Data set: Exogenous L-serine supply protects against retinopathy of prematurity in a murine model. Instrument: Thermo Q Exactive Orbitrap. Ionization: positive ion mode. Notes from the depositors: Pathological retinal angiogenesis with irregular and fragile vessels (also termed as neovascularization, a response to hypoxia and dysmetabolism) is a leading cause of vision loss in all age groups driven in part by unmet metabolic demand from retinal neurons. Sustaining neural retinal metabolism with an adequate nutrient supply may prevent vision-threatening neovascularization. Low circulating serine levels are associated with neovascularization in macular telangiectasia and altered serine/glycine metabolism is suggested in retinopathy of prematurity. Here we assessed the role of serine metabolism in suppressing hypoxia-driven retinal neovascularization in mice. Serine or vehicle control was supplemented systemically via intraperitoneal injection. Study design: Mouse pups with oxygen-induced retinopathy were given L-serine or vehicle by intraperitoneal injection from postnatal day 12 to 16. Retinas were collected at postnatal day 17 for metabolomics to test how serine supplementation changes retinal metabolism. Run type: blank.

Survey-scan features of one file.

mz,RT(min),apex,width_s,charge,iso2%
235.0601,18.76,3.7e4,263,-,-
109.0762,18.76,1.0e4,113,-,-
318.9378,18.76,6.4e3,77,-,-
200.0731,18.76,6.2e3,30,-,-
124.0436,18.76,6.0e3,18,-,-
177.1269,18.76,5.9e3,26,-,-
219.8985,18.76,5.8e3,14,-,-
112.0758,18.76,5.7e3,22,-,-
141.0507,18.79,4.2e4,509,-,-
144.9500,18.79,2.3e4,21,-,-
293.0624,18.79,6.8e3,21,-,-
146.9475,18.81,1.1e4,87,-,-
161.0917,18.81,6.1e3,44,-,-
114.1109,18.81,5.8e3,87,-,-
153.0907,18.81,5.6e3,10,-,-
206.0242,18.83,7.1e3,111,-,-
84.4328,18.83,7.0e3,83,-,-
332.9515,18.85,1.1e4,216,-,-
352.9081,18.85,1.1e4,47,-,-
191.1102,18.85,5.9e3,26,-,-
349.0735,18.90,4.5e4,262,-,-
74.1085,18.90,9.0e3,23,-,-
136.1118,18.90,6.7e3,114,-,-
300.8842,18.90,6.4e3,76,-,-
188.1752,18.90,5.8e3,28,-,-
354.9247,18.92,7.7e3,10,-,-
314.2680,18.92,6.1e3,37,-,-
213.1590,18.92,5.7e3,25,-,-
342.8536,18.95,2.9e4,12,-,-
364.8354,18.95,1.5e4,12,-,-
399.8451,18.97,6.5e3,10,-,-
142.0861,18.97,6.4e3,16,-,-
216.0348,18.99,1.3e4,198,-,-
331.0630,19.01,7.0e3,171,-,-
252.9964,19.01,6.8e3,217,-,-
294.8763,19.01,6.0e3,33,-,-
243.2060,19.01,5.7e3,50,-,-
210.8982,19.04,6.8e3,74,-,-
142.0513,19.04,6.1e3,14,-,-
143.0482,19.06,7.4e3,258,-,-
316.2837,19.06,7.0e3,273,-,-
88.4352,19.06,5.9e3,35,-,-
185.1167,19.08,6.1e3,36,-,-
303.0304,19.08,5.6e3,11,-,-
296.0448,19.11,9.7e3,70,-,-
242.1046,19.11,7.7e3,289,-,-
227.1132,19.11,6.6e3,36,-,-
356.2898,19.11,5.7e3,11,-,-
200.0078,19.13,8.8e3,243,-,-
179.9773,19.13,6.4e3,77,-,-
265.0026,19.13,6.1e3,18,-,-
101.0600,19.15,6.9e3,143,-,-
112.0394,19.15,6.2e3,17,-,-
197.0078,19.15,5.8e3,58,-,-
377.9405,19.22,6.7e3,19,-,-
98.9949,19.22,6.1e3,50,-,-
293.0623,19.22,5.8e3,29,-,-
283.0443,19.24,1.5e4,198,-,-
118.0319,19.24,6.8e3,131,-,-
103.0868,19.24,6.8e3,22,-,-
213.0726,19.24,6.4e3,15,-,-
225.0534,19.27,6.4e3,17,-,-
177.0573,19.27,5.8e3,29,-,-
315.2998,19.29,1.1e4,285,-,-
124.1119,19.29,5.9e3,21,-,-
138.0547,19.31,6.7e3,29,-,-
313.2840,19.31,6.2e3,51,-,-
356.2901,19.31,5.9e3,7,-,-
341.0142,19.34,6.8e3,92,-,-
154.1334,19.34,5.7e3,41,-,-
200.0730,19.36,7.1e3,32,-,-
240.9974,19.38,2.4e4,219,-,-
175.9716,19.38,6.1e3,58,-,-
220.9902,19.43,1.4e4,220,-,-
218.0150,19.45,8.2e3,201,-,-
217.9495,19.45,7.8e3,212,-,-
288.2021,19.48,7.5e3,230,-,-
89.0713,19.52,9.5e3,70,-,-
290.9048,19.52,7.4e3,121,-,-
205.1540,19.52,6.5e3,30,-,-
78.3372,19.52,6.3e3,72,-,-
111.0806,19.52,5.8e3,21,-,-
241.0308,19.54,2.1e4,204,-,-
377.9404,19.54,5.6e3,23,-,-
420.3180,19.57,6.7e3,10,-,-
87.0938,19.59,7.1e3,66,-,-
86.1112,19.61,2.7e4,48,-,-
294.9717,19.61,2.0e4,193,-,-
299.9634,19.61,1.4e4,104,-,-
208.9902,19.61,1.2e4,219,-,-
140.0209,19.61,8.9e3,387,-,-
155.9814,19.61,7.8e3,163,-,-
204.1530,19.61,7.7e3,28,-,-
158.1171,19.61,7.4e3,119,-,-
225.0533,19.61,5.7e3,26,-,-
86.1116,19.64,2.5e4,12,-,-
97.0400,19.64,6.1e3,43,-,-
240.0002,19.66,3.7e4,242,1,-
116.0819,19.66,2.5e4,25,-,-
139.9876,19.66,6.9e3,25,-,-
84.4344,19.66,6.8e3,28,-,-
277.0886,19.68,2.7e4,259,-,-
86.0827,19.68,2.3e4,18,-,-
253.9451,19.68,2.2e4,201,-,-
161.0916,19.68,6.2e3,33,-,-
282.0469,19.70,2.1e4,219,-,-
187.1435,19.73,6.9e3,54,-,-
353.9351,19.75,6.2e3,28,-,-
150.0546,19.77,6.3e3,25,-,-
150.1121,19.77,5.7e3,14,-,-
82.0143,19.80,1.0e4,337,-,-
137.1071,19.80,7.2e3,298,-,-
171.9589,19.82,1.7e4,167,-,-
73.0766,19.82,6.2e3,56,-,-
285.0069,19.84,9.1e3,127,-,-
102.0341,19.84,7.0e3,17,-,-
191.0728,19.84,6.2e3,7,-,-
145.0131,19.87,2.3e4,46,-,-
130.9327,19.87,1.5e4,186,-,-
271.9556,19.89,8.7e3,54,-,-
101.9845,19.89,7.1e3,146,-,-
144.9506,19.93,2.3e4,11,-,-
94.0655,19.93,6.8e3,98,-,-
266.0738,19.93,5.7e3,22,-,-
313.9117,19.96,8.1e3,134,-,-
300.8432,19.96,7.8e3,23,-,-
81.0704,19.96,6.3e3,36,-,-
105.9536,19.98,3.4e4,17,-,-
265.0337,19.98,8.4e3,209,-,-
121.0471,19.98,6.1e3,80,-,-
118.0349,19.98,5.8e3,12,-,-
120.0808,19.98,5.8e3,36,-,-
135.1166,19.98,5.8e3,15,-,-
153.0906,19.98,5.7e3,37,-,-
125.0378,20.00,1.5e4,480,-,-
337.9480,20.00,8.7e3,108,-,-
277.9815,20.03,1.6e4,179,-,-
196.9538,20.03,1.1e4,270,-,-
239.9967,20.03,1.1e4,165,-,-
286.0409,20.05,1.1e4,222,-,-
279.0108,20.10,2.0e4,231,-,-
200.0043,20.10,6.3e3,114,-,-
166.0858,20.10,6.2e3,37,-,-
78.3375,20.10,6.0e3,23,-,-
134.0810,20.10,5.6e3,7,-,-
294.8762,20.12,8.1e3,110,-,-
163.0749,20.12,6.1e3,124,-,-
276.1069,20.12,5.9e3,91,-,-
377.9405,20.14,5.7e3,28,-,-
76.0762,20.16,2.7e4,43,-,-
252.9110,20.16,5.9e3,11,-,-
139.9876,20.16,5.6e3,28,-,-
275.9271,20.19,2.3e4,179,-,-
293.0624,20.19,7.3e3,50,-,-
353.9041,20.19,6.4e3,11,-,-
184.1803,20.19,6.3e3,23,-,-
90.0553,20.19,5.7e3,18,-,-
75.0558,20.21,7.1e3,167,-,-
258.9459,20.21,6.3e3,58,-,-
142.0513,20.21,6.2e3,25,-,-
97.0651,20.26,7.9e3,160,-,-
154.1334,20.26,7.4e3,101,-,-
112.9313,20.28,5.6e3,21,-,-
197.0078,20.28,5.6e3,47,-,-
198.9704,20.30,7.2e3,189,-,-
84.4365,20.35,6.7e3,21,-,-
174.0382,20.35,6.6e3,12,-,-
135.1013,20.35,6.3e3,41,-,-
98.9950,20.35,6.1e3,19,-,-
212.1638,20.35,5.8e3,33,-,-
74.1087,20.37,1.0e4,18,-,-
146.9484,20.37,9.3e3,58,-,-
169.1331,20.37,7.6e3,287,-,-
145.0128,20.42,2.0e4,6,-,-
136.1118,20.42,6.6e3,77,-,-
290.8668,20.42,6.5e3,73,-,-
212.8964,20.42,6.5e3,28,-,-
88.4354,20.42,5.8e3,62,-,-
74.0857,20.44,1.0e4,34,-,-
177.1269,20.44,5.8e3,65,-,-
264.0404,20.46,7.6e3,19,-,-
173.0804,20.46,7.5e3,132,-,-
78.9848,20.46,6.3e3,45,-,-
192.1589,20.46,6.0e3,61,-,-
126.0661,20.46,5.8e3,36,-,-
97.0400,20.49,6.7e3,69,-,-
380.9160,20.49,6.7e3,33,-,-
145.0135,20.51,2.4e4,48,-,-
155.0787,20.51,1.9e4,25,-,-
101.0600,20.53,7.4e3,80,-,-
338.8690,20.53,7.3e3,73,-,-
156.1015,20.53,5.9e3,52,-,-
139.9876,20.53,5.9e3,18,-,-
298.9294,20.56,1.0e4,65,-,-
191.0728,20.56,8.2e3,142,-,-
145.0968,20.58,6.5e3,65,-,-
304.2473,20.62,7.3e3,152,-,-
231.0538,20.62,5.9e3,8,-,-
242.9720,20.65,3.5e4,77,-,-
315.9196,20.65,7.7e3,73,-,-
200.0731,20.65,6.1e3,66,-,-
314.8855,20.67,1.3e4,61,-,-
112.0758,20.67,8.5e3,166,-,-
81.0704,20.67,7.8e3,26,-,-
84.4370,20.67,7.2e3,84,-,-
93.0406,20.69,6.5e3,77,-,-
181.1178,20.69,5.9e3,36,-,-
360.8508,20.69,5.8e3,21,-,-
144.9499,20.72,2.3e4,21,-,-
74.0853,20.72,1.1e4,103,-,-
230.0530,20.74,3.6e4,258,-,-
252.9964,20.74,5.7e3,32,-,-
218.9358,20.76,2.6e4,76,-,-
417.8645,20.76,1.2e4,11,-,-
112.0871,20.76,1.0e4,47,-,-
212.8964,20.78,6.2e3,26,-,-
416.3722,20.81,6.7e3,212,-,-
138.0547,20.81,6.5e3,77,-,-
103.0868,20.81,6.3e3,117,-,-
380.8573,20.83,1.1e4,59,-,-
246.0760,20.83,7.9e3,73,-,-
231.0465,20.85,1.8e4,245,-,-
164.9201,20.85,7.5e3,69,-,-
132.0474,20.85,6.7e3,46,-,-
278.9023,20.88,3.2e4,72,-,-
202.9329,20.88,1.3e4,52,-,-
321.9119,20.88,9.6e3,132,-,-
304.9355,20.88,7.4e3,167,-,-
235.1686,20.88,5.9e3,18,-,-
107.0858,20.88,5.7e3,8,-,-
161.0236,20.90,1.2e4,77,-,-
251.0313,20.90,1.1e4,55,-,-
213.1591,20.90,6.8e3,17,-,-
109.0762,20.90,6.5e3,48,-,-
298.9079,20.90,5.6e3,30,-,-
189.1340,20.92,2.2e4,28,-,-
300.8842,20.92,2.1e4,58,-,-
274.8930,20.92,2.1e4,94,-,-
264.9539,20.92,2.1e4,65,-,-
144.9510,20.92,1.9e4,17,-,-
356.2900,20.92,6.2e3,36,-,-
142.9478,20.95,2.4e4,81,-,-
140.9588,20.95,1.9e4,69,-,-
238.9628,20.95,9.3e3,77,-,-
353.9352,20.95,6.4e3,92,-,-
120.0808,20.95,6.1e3,35,-,-
78.3371,20.97,7.5e3,138,-,-
174.0382,20.97,5.8e3,34,-,-
188.1752,20.97,5.8e3,12,-,-
105.9536,20.99,3.6e4,69,-,-
170.9249,20.99,7.4e3,110,-,-
128.9267,21.01,7.5e3,46,-,-
340.8648,21.01,6.3e3,55,-,-
74.0856,21.04,1.1e4,23,-,-
164.9950,21.04,9.6e3,66,-,-
236.9085,21.04,6.9e3,58,-,-
164.1278,21.04,5.6e3,21,-,-
131.1177,21.06,3.2e4,44,-,-
324.9205,21.08,1.1e4,62,-,-
145.1332,21.08,6.5e3,7,-,-
166.0858,21.08,6.3e3,87,-,-
314.2679,21.11,5.8e3,102,-,-
242.9067,21.13,9.2e3,52,-,-
164.9296,21.15,2.2e4,59,-,-
240.9175,21.15,2.1e4,61,-,-
242.9135,21.15,9.4e3,51,-,-
258.9158,21.15,8.0e3,123,-,-
173.1281,21.15,6.1e3,51,-,-
180.9391,21.15,6.1e3,48,-,-
378.8614,21.15,5.6e3,26,-,-
186.9114,21.18,9.2e3,51,-,-
338.9220,21.20,8.0e3,61,-,-
208.9379,21.20,7.4e3,43,-,-
402.8980,21.20,6.9e3,17,-,-
280.9100,21.20,5.9e3,22,-,-
203.9550,21.22,1.4e4,66,-,-
236.8963,21.22,1.1e4,35,-,-
322.8662,21.22,1.0e4,61,-,-
280.8985,21.22,7.7e3,64,-,-
105.0449,21.22,7.3e3,51,-,-
81.0704,21.22,5.8e3,86,-,-
200.0078,21.22,5.8e3,28,-,-
274.9094,21.24,3.9e4,47,-,-
136.9496,21.24,3.0e4,65,-,-
203.0519,21.24,1.7e4,101,-,-
186.9435,21.24,1.2e4,62,-,-
231.0652,21.24,8.3e3,66,-,-
302.8803,21.24,7.0e3,51,-,-
262.8995,21.24,6.8e3,32,-,-
138.0911,21.24,5.7e3,41,-,-
168.9456,21.27,4.1e4,46,-,-
120.9723,21.27,9.9e3,62,-,-
179.0632,21.27,6.3e3,82,-,-
287.2362,21.27,5.8e3,10,-,-
226.0910,21.27,5.7e3,30,-,-
150.0546,21.27,5.6e3,22,-,-
268.8925,21.29,3.1e4,52,-,-
129.9567,21.29,8.9e3,43,-,-
126.1276,21.29,7.2e3,265,-,-
340.8812,21.31,1.9e4,41,-,-
374.8569,21.31,7.3e3,37,-,-
318.8993,21.31,6.6e3,40,-,-
74.1084,21.34,1.2e4,44,-,-
128.9798,21.34,7.6e3,52,-,-
356.8795,21.34,6.8e3,70,-,-
105.9536,21.36,3.5e4,28,-,-
308.8850,21.36,1.5e4,47,-,-
380.8736,21.36,9.6e3,43,-,-
404.8938,21.36,5.7e3,18,-,-
177.1269,21.38,5.6e3,51,-,-
74.1087,21.41,1.0e4,17,-,-
128.9272,21.41,6.5e3,12,-,-
299.0190,21.41,5.9e3,18,-,-
98.9950,21.41,5.8e3,10,-,-
73.0653,21.41,5.8e3,19,-,-
191.1384,21.43,1.1e4,18,-,-
256.8915,21.43,9.7e3,18,-,-
184.1803,21.43,7.6e3,149,-,-
290.8670,21.43,7.1e3,15,-,-
73.0766,21.45,5.6e3,14,-,-
280.9278,21.47,8.5e3,15,-,-
293.0624,21.47,7.6e3,22,-,-
110.0602,21.47,5.6e3,17,-,-
178.9025,21.50,2.4e4,19,-,-
258.9459,21.50,1.1e4,12,-,-
294.8762,21.50,1.1e4,17,-,-
316.8581,21.50,9.5e3,19,-,-
235.1685,21.50,6.1e3,72,-,-
202.8853,21.50,6.0e3,14,-,-
254.9745,21.52,4.7e4,18,-,-
218.8949,21.52,4.5e4,17,-,-
234.9096,21.52,8.8e3,12,-,-
187.1435,21.52,7.3e3,173,-,-
252.9964,21.52,6.2e3,62,-,-
234.8688,21.54,3.1e4,11,-,-
112.9314,21.54,1.1e4,12,-,-
316.8142,21.54,1.0e4,7,-,-
84.4389,21.54,7.0e3,15,-,-
422.7784,21.54,6.7e3,8,-,-
196.8773,21.54,6.5e3,8,-,-
178.8729,21.57,3.0e4,10,-,-
300.8401,21.57,2.0e4,11,-,-
298.8127,21.57,1.9e4,8,-,-
194.8764,21.57,1.3e4,10,-,-
340.8330,21.57,1.1e4,15,-,-
213.1591,21.57,6.3e3,8,-,-
250.8427,21.57,5.9e3,6,-,-
282.8388,21.59,5.3e4,11,-,-
200.8933,21.59,5.2e4,17,-,-
322.8312,21.59,4.2e4,13,-,-
388.8028,21.59,2.7e4,13,-,-
216.8672,21.59,1.7e4,10,-,-
404.7770,21.59,1.7e4,10,-,-
338.8052,21.59,1.5e4,8,-,-
444.7692,21.59,1.1e4,8,-,-
366.8210,21.59,1.1e4,15,-,-
324.8293,21.59,1.1e4,10,-,-
180.9034,21.59,9.0e3,28,-,-
406.8049,21.59,8.1e3,12,-,-
218.9068,21.59,7.9e3,15,-,-
202.9173,21.59,6.1e3,12,-,-
450.8035,21.59,6.0e3,13,-,-
356.8066,21.59,5.7e3,8,-,-
284.8369,21.61,1.2e4,11,-,-
202.8913,21.61,8.4e3,13,-,-
138.0547,21.64,5.8e3,64,-,-
390.8008,21.64,5.8e3,13,-,-
372.8290,21.66,5.2e4,43,-,-
96.9281,21.66,2.5e4,36,-,-
428.7955,21.66,1.8e4,14,-,-
494.7670,21.66,1.8e4,14,-,-
350.8470,21.66,1.6e4,15,-,-
268.8629,21.66,1.6e4,17,-,-
510.7411,21.66,1.2e4,10,-,-
266.0529,21.66,8.6e3,71,-,-
374.8270,21.66,8.1e3,39,-,-
328.8651,21.66,7.1e3,18,-,-
219.8985,21.66,5.9e3,37,-,-
412.8214,21.68,4.2e4,31,-,-
478.7933,21.68,3.1e4,28,-,-
434.8293,21.68,1.1e4,36,-,-
534.7597,21.68,1.1e4,15,-,-
600.7315,21.68,7.3e3,33,-,-
142.0860,21.68,7.0e3,35,-,-
346.8498,21.68,6.4e3,18,-,-
356.2898,21.68,6.0e3,10,-,-
136.1118,21.68,6.0e3,36,-,-
158.1171,21.71,7.4e3,140,-,-
109.0762,21.71,6.2e3,40,-,-
268.9014,21.71,5.9e3,28,-,-
144.1380,21.71,5.6e3,48,-,-
144.9584,21.73,1.5e4,17,-,-
396.8734,21.73,8.4e3,32,-,-
586.8198,21.73,8.4e3,15,-,-
264.0851,21.73,7.4e3,36,-,-
173.1279,21.73,6.9e3,20,-,-
72.0924,21.73,5.7e3,91,-,-
398.8455,21.73,5.6e3,12,-,-
584.7574,21.75,1.6e4,28,-,-
252.8890,21.75,1.3e4,31,-,-
